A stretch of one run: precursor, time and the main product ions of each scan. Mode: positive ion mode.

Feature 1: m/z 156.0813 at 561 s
very strong: [156.0827]
medium: [97.0770 95.0603 88.0743]

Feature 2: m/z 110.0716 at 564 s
very strong: [110.0725]
strong: [109.0766]
medium: [110.1012 110.1325]

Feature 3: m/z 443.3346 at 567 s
very strong: [443.3336]
medium: [384.2263 351.2652 342.2033 227.0182 301.0522 404.1214 224.1339 133.1025 374.0766 212.0857 215.1744 233.9051 361.2084 108.0910 390.2783 276.1571 338.3418 441.3659 156.1233 424.3630 305.0633 338.1260 441.1759 441.2991 135.0015 399.2020 221.1971 306.9099 441.3371 318.1276 275.1174 327.2230 395.3177 401.1495 283.2421]

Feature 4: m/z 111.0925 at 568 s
very strong: [111.0935]
medium: [96.0690 98.9646 105.0273]

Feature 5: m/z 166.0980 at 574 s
very strong: [166.1001]
strong: [124.0884 125.0819]
medium: [149.0736 86.0616 122.0750 123.0588 107.0643 125.1139 80.9501 97.0790 147.0630 87.0474 112.1001 132.8527]
weak: [124.8583]

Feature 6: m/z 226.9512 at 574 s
very strong: [90.9757]
strong: [184.9809 181.1292 158.9632 161.9698 128.1046 184.0897 176.0972]
medium: [212.0916 136.0824 176.9715]
weak: [174.8016]

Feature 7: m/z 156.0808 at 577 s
very strong: [156.0811]
medium: [139.1092 97.0751 114.0874 115.0855]

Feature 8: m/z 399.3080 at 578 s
very strong: [399.3076]
medium: [397.2839 172.0974 155.0744 100.0752 233.0790 374.1884 261.0666 358.2337 255.0971 378.0091 162.9962 173.0973 329.2408 256.0988 327.2088 383.3853 203.0584 357.1509 196.1103 170.0610 254.0980 370.2570 167.0413]
weak: [167.0773 189.1163 373.6502 381.3250 379.3128 380.3163 258.0176 350.1374 284.8170 351.8544 117.0667]

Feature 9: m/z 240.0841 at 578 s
very strong: [172.0961 240.0823]
strong: [158.0810 183.0850 139.0460 142.1599 173.0997]
medium: [159.0884 198.9995 221.1529 184.2003 182.1903 90.9804]

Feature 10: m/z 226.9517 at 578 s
very strong: [90.9763 158.9651]
strong: [209.1660 226.9525 94.0628 170.1025 127.1075 167.0644 145.9513 184.9875 91.0582 103.0705 175.1145 197.1166 99.0437 168.0268 144.1007 160.9670 146.0882 205.0035]
medium: [160.9468 185.0512]

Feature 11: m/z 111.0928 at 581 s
very strong: [111.0921]
strong: [110.0712 111.0548]
weak: [111.1382]

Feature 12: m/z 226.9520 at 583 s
very strong: [90.9775]
strong: [180.0687 212.1236 91.9844]
medium: [143.9648 186.9846 159.1060 107.0726 119.9755 127.1098 158.9621 199.1342 127.0695 198.1032 107.9651 163.9622 212.0975 128.1699 128.9995]

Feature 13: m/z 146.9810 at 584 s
very strong: [133.9619 123.9650]
strong: [121.9685 146.9845 105.9541]
medium: [131.9653]

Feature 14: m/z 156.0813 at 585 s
very strong: [156.0809]
medium: [141.0623 131.9493 138.0563]

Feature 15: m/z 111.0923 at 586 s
very strong: [111.0930]
strong: [111.0653 110.0738]
medium: [110.1012]

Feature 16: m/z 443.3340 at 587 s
very strong: [443.3349]
strong: [315.7286 85.1054 172.0998 215.1252 409.2498]
medium: [158.9657 441.2623 306.1517 320.0707 177.1119 217.1096 315.1566 255.0661 206.8924 441.3632 441.8137 265.0069 329.2117 213.1093 441.2289 243.1251 399.2431 306.8965 376.2607 398.1972 225.1056 177.0484 331.1552 378.1990 441.2999 403.2154 375.2433 441.1871 327.2369 403.3552]

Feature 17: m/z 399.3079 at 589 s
very strong: [399.3102]
medium: [316.1243 166.1382 351.2061]
weak: [379.3092 303.0878 184.9810 274.1360 245.0725 254.0972 299.1653 397.2981 147.0101 177.0060 167.0825 397.3354 242.8492 380.3282 100.0772 256.1117 240.0967 356.9858 167.0106 386.1816 329.2512 315.1706 284.2572 359.1037 257.1276 177.1674 172.1050 139.0414 232.0605 388.6938 256.9300]

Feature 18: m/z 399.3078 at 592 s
very strong: [399.3089]
medium: [254.1054 397.3035 224.1153 297.2085 200.1117 360.1479 135.0108 397.7131 90.9804 374.1924 172.0971 296.2804 329.0527 397.3431 333.1767 218.9294 379.3156 201.0802]
weak: [130.0969 193.0074 272.2137 182.1072 358.8851 259.0854 185.9882 216.9191 201.8562]

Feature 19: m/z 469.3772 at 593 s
very strong: [469.3773 466.5355 467.5358]
strong: [287.1773]
medium: [467.3531 467.4007 288.1720 410.1308 467.7830 104.9703 111.1173 158.9631 275.1375 452.8380 258.1423 403.2032 301.2184 232.9001 264.0464 242.2795 272.1843 300.3528 226.9561 274.9397 352.8473 207.1727 304.2240 331.0971 333.0352 172.1032 218.9148 335.2192 467.2543 215.0406 254.1017 391.1394]

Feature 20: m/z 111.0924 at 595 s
very strong: [111.0925]
medium: [94.0686]

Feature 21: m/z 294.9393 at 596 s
very strong: [226.9517 158.9647 90.9785]
strong: [195.0982 233.1367 214.1377 213.1083 176.9768 211.0853]
medium: [235.0986 236.1179 293.1439 191.1201 252.1185 193.1344 224.8221 293.2120 270.0401 95.0468 254.1111 228.9485 227.8579 227.1322]
weak: [229.7976]

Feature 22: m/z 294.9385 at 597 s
very strong: [226.9506 158.9635 90.9764]
strong: [254.1407 177.1407]
medium: [277.1723 252.0331 280.0958 174.1162 237.1238 293.1922 93.1069 149.1023 209.1716 138.0560 117.9588 255.1356 215.1511 225.0724 215.0986 269.0999 254.1173 200.1115 279.1318 165.0967 293.1573 163.1103 263.1779 226.9853 227.9628 121.1016]

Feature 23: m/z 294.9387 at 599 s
very strong: [226.9530 158.9629]
strong: [90.9765 104.9947 280.1657 91.0505 236.1462 213.1118 134.0699 181.1318 86.0635 237.1116]
medium: [293.1776 226.1086 293.1165 203.0668 203.1546 215.0928 254.1078 224.1429 148.1160 196.0851 277.1392 236.0719 254.1426 252.1215 190.1702 175.1197 227.0482]
weak: [181.2308 164.1275]

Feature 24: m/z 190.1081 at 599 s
very strong: [190.1051]
strong: [87.0462 143.9646]
medium: [174.1241 122.9265 109.0804 118.9476 172.1152 131.0623 131.9674 173.0842 172.0813 176.1261 130.0876 174.1057 121.0820 155.0199 174.0716 163.0468 109.0564 147.9491 144.9874]

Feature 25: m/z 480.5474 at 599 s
very strong: [480.5474]
medium: [331.1691 468.7203 409.8445 271.3221 375.9285 396.2432 417.8074 437.3116 255.1038 256.3031 465.3991 129.0716 434.8041 322.0829 420.2736 468.2943 433.7560 262.9135 452.3046 269.0836 252.8544 286.8806 347.0676 417.2509 441.1244 313.1723 319.0858 401.2372 469.6763 421.3380 461.1459 232.9302 234.1332 320.1627 275.8698]

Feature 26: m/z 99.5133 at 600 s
very strong: [88.0046 97.0107]
strong: [89.0017 79.0005]
medium: [98.0064 88.0271 91.0075 79.9949 83.9962 84.9962 84.9457 74.9379 91.9905 79.0174 78.0010 93.0014]
weak: [93.9999 95.0098 87.0084]

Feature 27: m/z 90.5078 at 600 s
very strong: [88.0055 88.0229 79.0179]
strong: [89.0039 78.9988]
medium: [80.9955 87.0047 77.9993 86.0172 83.9992 79.9959]
weak: [88.9195]

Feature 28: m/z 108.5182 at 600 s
very strong: [98.0141]
strong: [89.0098 88.0089 87.0090]
medium: [105.0353 96.9985 95.0292 98.9664 86.0062 95.0117 86.9898 78.9997]
weak: [97.1161]

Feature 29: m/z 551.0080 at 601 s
very strong: [527.9908]
strong: [548.5973 528.9911 114.9616 95.0117 528.4929 119.9600 536.9966 539.4888]
medium: [504.2620 532.9487 120.9615 191.8928 502.9191 168.0755 526.9915 421.5007 539.9980 422.8813 518.9883 529.9797 236.9123 302.9140 445.8163 485.8748 519.9988 252.1527 313.9005 321.9243 234.8940 115.9655 265.2715 511.0345 517.0111 133.9662 313.8723]

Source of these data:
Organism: Homo sapiens
Instrument: maXis
Preparation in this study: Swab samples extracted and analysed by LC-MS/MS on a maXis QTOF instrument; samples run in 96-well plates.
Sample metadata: material: skin of right hand
Data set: Amazon skin and environmental samples
MassIVE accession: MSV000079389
